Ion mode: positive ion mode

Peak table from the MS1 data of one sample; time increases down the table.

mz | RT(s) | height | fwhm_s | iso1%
508.494 | 904 | 3.0e1 | 7 | -
604.581 | 904 | 2.8e1 | 8 | -
927.235 | 904 | 1.4e1 | 3 | -
615.574 | 904 | 1.1e1 | 5 | -
541.198 | 905 | 3.4e1 | 8 | -
603.410 | 905 | 3.0e1 | 7 | -
113.962 | 905 | 2.3e1 | 6 | -
537.521 | 905 | 2.0e1 | 6 | -
677.653 | 905 | 1.1e1 | 4 | -
146.981 | 905 | 2.3e1 | 11 | -
111.977 | 905 | 1.8e1 | 5 | -
658.624 | 905 | 1.7e1 | 4 | -
523.505 | 905 | 1.6e1 | 8 | -
586.537 | 905 | 1.5e1 | 8 | -
567.565 | 905 | 1.2e1 | 4 | -
302.894 | 905 | 9.1e0 | 5 | -
632.607 | 906 | 2.6e1 | 9 | 60
644.611 | 906 | 2.1e1 | 8 | -
553.550 | 906 | 1.6e1 | 3 | -
513.527 | 906 | 1.3e1 | 4 | -
111.648 | 906 | 9.1e0 | 5 | -
142.991 | 906 | 4.8e1 | 25 | -
536.515 | 906 | 4.2e1 | 5 | -
580.570 | 906 | 3.5e1 | 11 | -
465.261 | 906 | 3.0e1 | 9 | -
539.189 | 906 | 2.6e1 | 10 | -
574.534 | 906 | 2.4e1 | 3 | -
102.505 | 906 | 1.8e1 | 3 | -
144.983 | 907 | 4.7e1 | 17 | -
559.378 | 907 | 3.2e1 | 11 | -
512.509 | 907 | 3.1e1 | 4 | -
114.017 | 907 | 2.7e1 | 9 | -
113.967 | 907 | 2.2e1 | 7 | -
504.452 | 907 | 1.1e1 | 4 | -
588.545 | 907 | 2.6e1 | 6 | -
624.640 | 907 | 2.1e1 | 4 | -
630.591 | 907 | 1.9e1 | 8 | -
593.582 | 907 | 1.8e1 | 7 | -
565.540 | 907 | 1.5e1 | 6 | -
561.504 | 907 | 1.5e1 | 6 | -
589.533 | 907 | 1.4e1 | 4 | -
639.124 | 907 | 1.1e1 | 4 | -
454.428 | 907 | 9.1e0 | 6 | -
532.488 | 908 | 2.5e1 | 4 | -
167.987 | 908 | 2.4e1 | 12 | -
161.969 | 908 | 1.0e1 | 3 | -
223.990 | 908 | 4.2e1 | 26 | -
562.541 | 908 | 3.1e1 | 3 | -
560.379 | 908 | 1.5e1 | 3 | -
100.962 | 909 | 3.0e1 | 8 | -
537.510 | 909 | 2.3e1 | 7 | -
560.520 | 909 | 2.2e1 | 7 | -
124.967 | 909 | 2.1e1 | 8 | -
591.564 | 909 | 2.1e1 | 9 | -
595.607 | 909 | 1.9e1 | 2 | -
581.581 | 909 | 1.7e1 | 7 | -
617.569 | 909 | 1.5e1 | 4 | -
125.970 | 909 | 1.3e1 | 4 | -
611.625 | 909 | 1.3e1 | 6 | -
701.682 | 909 | 1.2e1 | 5 | -
472.494 | 909 | 1.1e1 | 4 | -
149.024 | 909 | 1.0e1 | 8 | -
576.552 | 909 | 3.1e1 | 5 | -
568.575 | 909 | 3.1e1 | 13 | -
676.667 | 909 | 2.6e1 | 12 | -
644.603 | 909 | 1.9e1 | 3 | -
529.258 | 909 | 1.8e1 | 5 | -
686.660 | 909 | 1.7e1 | 4 | -
111.694 | 909 | 1.5e1 | 7 | -
483.481 | 909 | 1.3e1 | 10 | -
109.520 | 909 | 9.1e0 | 6 | -
304.905 | 909 | 8.5e0 | 3 | -
515.355 | 910 | 3.9e1 | 4 | -
634.625 | 910 | 3.2e1 | 4 | 60
572.509 | 910 | 1.8e1 | 9 | -
137.961 | 910 | 1.5e1 | 4 | -
702.671 | 910 | 1.4e1 | 6 | -
185.995 | 910 | 1.3e1 | 5 | -
111.330 | 910 | 1.2e1 | 6 | -
187.987 | 910 | 1.0e1 | 3 | -
111.278 | 910 | 1.0e1 | 9 | -
101.009 | 910 | 4.0e1 | 26 | -
117.960 | 910 | 2.8e1 | 16 | -
596.598 | 910 | 2.8e1 | 3 | -
110.019 | 910 | 2.6e1 | 20 | -
146.983 | 910 | 2.1e1 | 4 | -
607.608 | 910 | 2.0e1 | 7 | -
480.450 | 910 | 1.7e1 | 6 | -
631.606 | 910 | 1.6e1 | 4 | -
688.669 | 910 | 1.5e1 | 4 | -
730.715 | 910 | 1.1e1 | 4 | -
495.473 | 910 | 1.1e1 | 4 | -
295.891 | 910 | 1.0e1 | 4 | -
138.980 | 911 | 3.8e1 | 14 | -
447.250 | 911 | 2.3e1 | 5 | -
595.599 | 911 | 1.8e1 | 6 | -
658.634 | 911 | 1.8e1 | 5 | -
313.905 | 911 | 1.7e1 | 6 | -
102.128 | 911 | 1.5e1 | 6 | -
178.992 | 911 | 1.3e1 | 4 | -
